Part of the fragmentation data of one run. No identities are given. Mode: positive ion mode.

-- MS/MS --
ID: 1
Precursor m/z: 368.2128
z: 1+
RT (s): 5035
# Mass | rel. int.
265.2285 | 7
281.3410 | 12
308.2930 | 32
309.1162 | 11
310.2824 | 18
311.1028 | 11
324.3454 | 9
327.3110 | 7
350.2149 | 100
351.3856 | 39

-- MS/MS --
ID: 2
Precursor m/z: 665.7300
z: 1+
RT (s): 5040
# Mass | rel. int.
338.3766 | 1
352.3932 | 19
353.3967 | 5
356.3883 | 2
646.7213 | 8
647.7255 | 5
665.7356 | 100

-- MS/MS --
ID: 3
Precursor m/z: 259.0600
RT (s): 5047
# Mass | rel. int.
129.0355 | 12
138.8995 | 6
144.0663 | 10
151.1751 | 7
186.0322 | 11
189.2184 | 15
204.0515 | 8
240.2840 | 31
241.2683 | 100
242.2611 | 31

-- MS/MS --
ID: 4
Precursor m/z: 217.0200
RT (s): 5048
# Mass | rel. int.
155.1751 | 27
158.0990 | 48
173.1671 | 32
175.1423 | 34
176.1237 | 25
181.1465 | 13
182.1387 | 6
185.1767 | 16
194.0909 | 5
199.2086 | 100

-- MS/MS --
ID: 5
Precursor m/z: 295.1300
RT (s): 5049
# Mass | rel. int.
151.1788 | 14
155.0278 | 11
181.2231 | 100
182.2137 | 23
183.2361 | 55
207.2162 | 11
223.2606 | 38
236.2900 | 19
239.2531 | 34
267.3160 | 22

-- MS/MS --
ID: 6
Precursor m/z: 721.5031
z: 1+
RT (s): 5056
# Mass | rel. int.
184.1159 | 100
595.5679 | 53
597.7007 | 29
636.2703 | 50
660.1726 | 25
661.3702 | 48
662.2242 | 36
702.7821 | 37
703.8093 | 88
704.7650 | 92

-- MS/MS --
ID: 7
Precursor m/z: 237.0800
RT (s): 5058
# Mass | rel. int.
116.9680 | 35
134.9784 | 4
195.0358 | 100
237.0828 | 11

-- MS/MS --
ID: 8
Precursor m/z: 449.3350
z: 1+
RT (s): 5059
# Mass | rel. int.
350.3821 | 10
364.2127 | 20
365.3411 | 13
373.4607 | 11
389.4681 | 19
391.1643 | 28
406.3830 | 13
431.5230 | 100
432.3713 | 36
433.3143 | 17

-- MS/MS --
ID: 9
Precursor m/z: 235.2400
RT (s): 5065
# Mass | rel. int.
132.1698 | 55
138.1596 | 100
157.0471 | 3
174.1965 | 8
175.1777 | 50
176.1436 | 11
179.1888 | 4
189.2449 | 6
193.2188 | 66
194.1978 | 3

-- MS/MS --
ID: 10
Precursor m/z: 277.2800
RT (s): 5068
# Mass | rel. int.
146.1938 | 100
147.0235 | 4
193.1759 | 3
217.1235 | 12
219.2280 | 5
221.2755 | 6
231.2829 | 3
235.2528 | 4
259.2846 | 22

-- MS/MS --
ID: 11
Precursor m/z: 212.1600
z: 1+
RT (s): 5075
# Mass | rel. int.
62.9063 | 43
76.9914 | 50
104.0181 | 26
108.9351 | 95
141.1206 | 68
169.0579 | 100
184.1750 | 49
201.0110 | 29
205.0988 | 16

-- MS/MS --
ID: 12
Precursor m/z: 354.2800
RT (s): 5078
# Mass | rel. int.
103.1122 | 100
175.1549 | 67
175.8491 | 2
270.2072 | 2
294.2819 | 3
295.3156 | 3
318.3195 | 2
335.7846 | 2
336.6567 | 17
337.3915 | 36

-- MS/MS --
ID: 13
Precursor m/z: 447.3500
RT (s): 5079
# Mass | rel. int.
141.1089 | 59
149.0962 | 6
235.2650 | 12
289.2514 | 100
307.2373 | 21
362.9929 | 6
387.3875 | 11
429.4182 | 31
430.3539 | 9
431.2962 | 42

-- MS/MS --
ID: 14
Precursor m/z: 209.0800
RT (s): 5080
# Mass | rel. int.
110.0784 | 5
149.1162 | 58
152.1888 | 18
167.1541 | 34
168.0165 | 2
191.1278 | 100

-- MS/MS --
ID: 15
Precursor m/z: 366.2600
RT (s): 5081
# Mass | rel. int.
154.1877 | 37
249.2993 | 25
281.2434 | 18
303.3036 | 22
306.3476 | 38
308.1967 | 37
309.2917 | 26
324.3362 | 31
325.2661 | 19
349.4297 | 100

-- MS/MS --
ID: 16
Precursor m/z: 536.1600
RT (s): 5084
# Mass | rel. int.
149.0447 | 37
167.0552 | 17
281.0509 | 54
299.0615 | 100
344.9756 | 12
359.0284 | 15
415.0361 | 51
417.8568 | 21
476.8696 | 47
503.1065 | 9

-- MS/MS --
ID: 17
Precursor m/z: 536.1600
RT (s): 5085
# Mass | rel. int.
281.1699 | 20
418.0193 | 4
435.9857 | 2
476.0316 | 5
477.1096 | 7
478.2643 | 2
503.2683 | 35
517.7068 | 6
519.2396 | 100

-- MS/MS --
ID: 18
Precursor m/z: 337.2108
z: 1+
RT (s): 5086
# Mass | rel. int.
122.9709 | 6
179.0505 | 7
277.3182 | 20
278.3277 | 9
279.2991 | 21
280.2558 | 13
293.2315 | 9
295.3344 | 11
319.3522 | 100
320.2717 | 20

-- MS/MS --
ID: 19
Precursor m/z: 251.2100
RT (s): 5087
# Mass | rel. int.
124.1171 | 18
139.1709 | 15
153.1648 | 15
154.1514 | 100
179.1879 | 30
180.1807 | 12
191.1639 | 22
193.2411 | 11
194.2204 | 33
234.2412 | 22

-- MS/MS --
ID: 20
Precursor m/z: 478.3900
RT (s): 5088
# Mass | rel. int.
109.1012 | 5
263.9011 | 17
281.9116 | 9
304.9037 | 17
322.9145 | 40
359.8417 | 9
360.8389 | 56
418.8557 | 27
419.8525 | 100
437.8611 | 4

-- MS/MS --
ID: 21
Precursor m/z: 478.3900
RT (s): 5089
# Mass | rel. int.
360.9773 | 15
393.3203 | 20
394.1438 | 15
418.2149 | 49
419.0999 | 39
420.2151 | 34
434.3074 | 10
435.4544 | 10
460.4875 | 100
461.4461 | 70

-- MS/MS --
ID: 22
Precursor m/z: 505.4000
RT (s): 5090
# Mass | rel. int.
379.4448 | 10
420.4273 | 18
445.2924 | 50
447.3107 | 22
448.3998 | 10
469.6820 | 14
487.5116 | 100
488.5016 | 15
489.5379 | 9
496.9207 | 19

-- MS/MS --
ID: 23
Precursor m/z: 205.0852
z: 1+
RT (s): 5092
# Mass | rel. int.
118.0840 | 7
127.0684 | 3
147.1824 | 32
149.1486 | 100
150.0153 | 12
161.0821 | 9
164.1783 | 33
178.1038 | 12
188.1974 | 59
189.0845 | 6

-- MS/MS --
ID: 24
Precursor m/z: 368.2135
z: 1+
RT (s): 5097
# Mass | rel. int.
132.1080 | 100
281.3273 | 3
283.2243 | 3
296.3087 | 3
308.3228 | 9
310.2617 | 7
311.2673 | 4
326.1719 | 7
350.4134 | 32
351.4285 | 10

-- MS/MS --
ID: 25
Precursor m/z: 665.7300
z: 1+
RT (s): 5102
# Mass | rel. int.
352.3934 | 14
353.3968 | 4
356.3883 | 2
646.7216 | 6
647.7258 | 4
665.7358 | 100

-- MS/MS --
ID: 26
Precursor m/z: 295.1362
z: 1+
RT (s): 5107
# Mass | rel. int.
140.1428 | 24
141.1468 | 21
165.1593 | 4
179.1814 | 5
195.2523 | 25
210.1821 | 4
239.3004 | 9
251.2354 | 5
253.3055 | 15
277.2896 | 100

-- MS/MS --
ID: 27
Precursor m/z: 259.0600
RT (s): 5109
# Mass | rel. int.
162.1810 | 82
185.2006 | 100
199.2422 | 49
200.1663 | 19
203.2430 | 19
216.0926 | 17
217.2207 | 41
229.2661 | 35
241.2374 | 92
242.2746 | 30

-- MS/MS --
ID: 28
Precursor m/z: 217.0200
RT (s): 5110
# Mass | rel. int.
100.0903 | 7
135.9064 | 10
156.2031 | 18
160.1810 | 11
163.8729 | 6
165.1764 | 13
176.1887 | 36
189.1584 | 26
199.2229 | 100
200.2513 | 39

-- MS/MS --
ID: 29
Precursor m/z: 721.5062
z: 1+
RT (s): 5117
# Mass | rel. int.
184.1636 | 93
595.5619 | 63
597.8440 | 50
636.6179 | 42
637.4291 | 29
661.5079 | 58
662.5594 | 42
702.9366 | 28
703.7284 | 100
704.6722 | 42

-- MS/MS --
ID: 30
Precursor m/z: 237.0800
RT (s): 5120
# Mass | rel. int.
116.9680 | 36
134.9785 | 4
195.0358 | 100
237.0828 | 12

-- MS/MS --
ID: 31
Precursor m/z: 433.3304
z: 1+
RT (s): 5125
# Mass | rel. int.
98.9842 | 100
162.0088 | 7
167.0919 | 4
178.0259 | 7
210.9495 | 11
217.8694 | 4
238.9988 | 5
260.9600 | 8
309.7499 | 4
416.2312 | 4

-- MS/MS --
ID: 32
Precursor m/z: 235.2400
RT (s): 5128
# Mass | rel. int.
123.1561 | 12
175.0255 | 55
176.0396 | 14
177.1259 | 13
190.2340 | 6
191.0976 | 9
192.2351 | 27
193.1483 | 100
194.1963 | 12
218.2585 | 35

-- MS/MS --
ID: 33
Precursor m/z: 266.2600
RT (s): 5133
# Mass | rel. int.
127.1366 | 11
152.1929 | 30
166.2047 | 73
167.1857 | 100
167.8954 | 8
195.1598 | 10
206.2190 | 16
208.2266 | 20
248.2945 | 31
249.2663 | 21

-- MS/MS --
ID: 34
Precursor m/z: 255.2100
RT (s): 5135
# Mass | rel. int.
101.0182 | 3
139.1804 | 8
155.1872 | 8
185.2264 | 3
194.2146 | 3
211.2271 | 3
213.2192 | 7
219.2649 | 14
237.2932 | 100
238.2888 | 17

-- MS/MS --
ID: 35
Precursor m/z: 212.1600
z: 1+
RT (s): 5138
# Mass | rel. int.
116.9966 | 3
126.1366 | 55
136.1799 | 3
138.8626 | 47
141.0008 | 6
142.1600 | 3
154.1712 | 100
155.9550 | 4
168.1069 | 12
177.9839 | 7

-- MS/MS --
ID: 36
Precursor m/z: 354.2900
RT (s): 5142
# Mass | rel. int.
175.1198 | 100
267.2688 | 2
280.3158 | 2
294.1765 | 7
297.2397 | 2

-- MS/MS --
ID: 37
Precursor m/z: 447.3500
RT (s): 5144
# Mass | rel. int.
99.1143 | 19
141.1421 | 75
235.2920 | 16
288.6817 | 27
289.3206 | 100
306.8593 | 10
387.3350 | 10
429.5132 | 43
430.3244 | 10
431.2758 | 45

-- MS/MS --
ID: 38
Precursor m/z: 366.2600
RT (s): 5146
# Mass | rel. int.
294.3062 | 12
306.1953 | 41
307.1311 | 12
308.3211 | 34
309.3126 | 11
322.2992 | 14
323.3922 | 16
324.3089 | 22
348.2890 | 100
349.3089 | 49

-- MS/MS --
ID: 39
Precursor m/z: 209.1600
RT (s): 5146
# Mass | rel. int.
149.1102 | 65
152.1727 | 20
153.0690 | 4
167.1914 | 55
189.8760 | 4
191.1979 | 100
192.0953 | 17

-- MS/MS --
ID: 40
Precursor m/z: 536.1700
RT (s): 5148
# Mass | rel. int.
149.0448 | 41
167.0553 | 16
281.0510 | 55
299.0616 | 100
320.9191 | 12
344.9759 | 14
359.0280 | 16
415.0362 | 56
417.8569 | 31
476.8699 | 70

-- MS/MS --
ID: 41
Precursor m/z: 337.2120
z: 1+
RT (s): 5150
# Mass | rel. int.
109.1261 | 10
165.0387 | 6
179.2217 | 19
197.0789 | 4
206.2245 | 4
233.1558 | 5
239.1992 | 4
253.2219 | 5
293.7943 | 8
319.3757 | 100

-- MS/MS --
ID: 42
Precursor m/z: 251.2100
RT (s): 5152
# Mass | rel. int.
124.1323 | 12
139.1490 | 15
153.1367 | 13
154.1388 | 100
179.1858 | 24
191.2202 | 16
193.2338 | 10
194.1744 | 40
233.2218 | 40
234.2456 | 25

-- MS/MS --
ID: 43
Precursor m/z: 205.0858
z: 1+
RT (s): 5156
# Mass | rel. int.
91.9422 | 8
101.0616 | 10
104.1282 | 33
146.1909 | 10
147.0696 | 11
149.0338 | 100
163.1335 | 64
163.9563 | 17
176.1896 | 4
177.1978 | 23

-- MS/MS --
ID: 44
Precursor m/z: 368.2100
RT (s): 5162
# Mass | rel. int.
282.7261 | 9
283.3481 | 11
284.0977 | 8
308.3577 | 22
309.2278 | 10
310.3297 | 19
311.3728 | 16
332.7019 | 8
340.4094 | 10
350.4136 | 100

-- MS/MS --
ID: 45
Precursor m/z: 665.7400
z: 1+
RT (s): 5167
# Mass | rel. int.
352.3934 | 15
353.3966 | 4
356.3884 | 2
646.7214 | 7
647.7263 | 4
665.7361 | 100

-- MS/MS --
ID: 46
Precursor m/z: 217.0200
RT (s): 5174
# Mass | rel. int.
99.0145 | 11
122.1639 | 7
133.1212 | 11
139.1645 | 12
143.1147 | 7
155.1562 | 33
158.0931 | 100
176.1735 | 58
189.2173 | 33
200.2081 | 31

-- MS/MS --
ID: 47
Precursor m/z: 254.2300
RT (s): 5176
# Mass | rel. int.
81.0865 | 3
114.1111 | 9
138.1290 | 100
139.1648 | 68
140.1642 | 21
157.1885 | 4
182.9952 | 4
209.2128 | 4
212.2128 | 47
238.1360 | 5

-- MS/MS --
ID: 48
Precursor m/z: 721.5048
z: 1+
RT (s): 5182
# Mass | rel. int.
184.1939 | 79
580.8973 | 36
595.6108 | 65
597.8008 | 37
637.4672 | 45
661.6678 | 78
663.4905 | 36
702.9883 | 82
704.0718 | 100
704.9785 | 62

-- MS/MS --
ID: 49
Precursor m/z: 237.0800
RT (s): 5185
# Mass | rel. int.
116.9680 | 35
134.9785 | 4
195.0359 | 100
237.0829 | 12

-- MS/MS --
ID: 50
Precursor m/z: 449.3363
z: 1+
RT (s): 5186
# Mass | rel. int.
95.0854 | 73
109.1015 | 100
154.9489 | 50
163.1460 | 57
187.0909 | 68
195.0305 | 82
348.1123 | 53

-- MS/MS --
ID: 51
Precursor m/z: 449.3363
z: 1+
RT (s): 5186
# Mass | rel. int.
290.1895 | 10
364.2848 | 12
365.2958 | 10
389.2434 | 24
390.2767 | 11
391.3695 | 25
407.4642 | 15
431.4609 | 100
432.4484 | 15
433.2337 | 18

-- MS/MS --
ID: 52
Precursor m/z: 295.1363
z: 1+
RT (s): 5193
# Mass | rel. int.
138.0577 | 10
141.1558 | 8
149.1533 | 5
179.1906 | 11
197.1604 | 4
235.2967 | 10
237.2761 | 17
253.2272 | 13
277.3032 | 100
279.1791 | 5

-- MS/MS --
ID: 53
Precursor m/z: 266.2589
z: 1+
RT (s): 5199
# Mass | rel. int.
113.1466 | 20
126.1260 | 23
136.1683 | 8
151.1859 | 18
152.1537 | 55
195.2390 | 15
206.2535 | 26
207.2467 | 15
210.0837 | 9
248.3098 | 100

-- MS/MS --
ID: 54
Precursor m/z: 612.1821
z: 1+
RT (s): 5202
# Mass | rel. int.
149.0448 | 64
221.0841 | 57
285.0094 | 90
286.0096 | 36
287.0063 | 77
299.0622 | 40
301.0590 | 38
355.0696 | 61
356.0698 | 39
357.0671 | 100

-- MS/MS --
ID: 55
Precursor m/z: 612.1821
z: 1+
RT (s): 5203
# Mass | rel. int.
283.2276 | 9
355.2111 | 60
356.2067 | 44
357.1992 | 100
527.4340 | 9
552.4310 | 5
579.3696 | 10
593.8192 | 11
594.6713 | 17
595.5023 | 14

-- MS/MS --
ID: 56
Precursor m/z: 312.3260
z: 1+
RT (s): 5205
# Mass | rel. int.
152.1258 | 15
183.2158 | 31
212.0654 | 33
227.1935 | 100
228.1059 | 19
238.2385 | 18
241.9423 | 22
249.1013 | 17
254.2741 | 43
271.2630 | 25

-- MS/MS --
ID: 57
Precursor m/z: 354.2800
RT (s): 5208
# Mass | rel. int.
103.0792 | 100
118.1485 | 38
175.0982 | 66
175.8098 | 5
267.1668 | 3
337.3826 | 36

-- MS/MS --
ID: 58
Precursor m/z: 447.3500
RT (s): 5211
# Mass | rel. int.
141.1398 | 70
149.1007 | 7
235.1822 | 8
289.2330 | 100
307.2976 | 38
387.2896 | 9
389.3813 | 8
429.5081 | 33
430.2842 | 13
431.2340 | 40

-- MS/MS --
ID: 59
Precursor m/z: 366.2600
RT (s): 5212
# Mass | rel. int.
90.9021 | 17
93.9473 | 18
152.0690 | 18
154.1201 | 100
204.2503 | 21
221.0890 | 23
254.2239 | 19
268.3016 | 29
294.0116 | 20
348.2206 | 31

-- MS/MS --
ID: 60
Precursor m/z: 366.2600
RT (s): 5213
# Mass | rel. int.
153.9933 | 64
239.2827 | 26
251.1515 | 23
306.3528 | 100
309.2592 | 62
318.2486 | 24
322.3515 | 16
323.2915 | 41
324.6701 | 26
338.0543 | 18

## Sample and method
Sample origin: Homo sapiens
Acquired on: LTQ Orbitrap Velos
This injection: treatment: icMERS-CoV infection; method: lipidomics LC-MS/MS positive mode, HSS T3 column, LTQ Orbitrap Velos; time: 12 h; material: primary human airway epithelial cells
Project: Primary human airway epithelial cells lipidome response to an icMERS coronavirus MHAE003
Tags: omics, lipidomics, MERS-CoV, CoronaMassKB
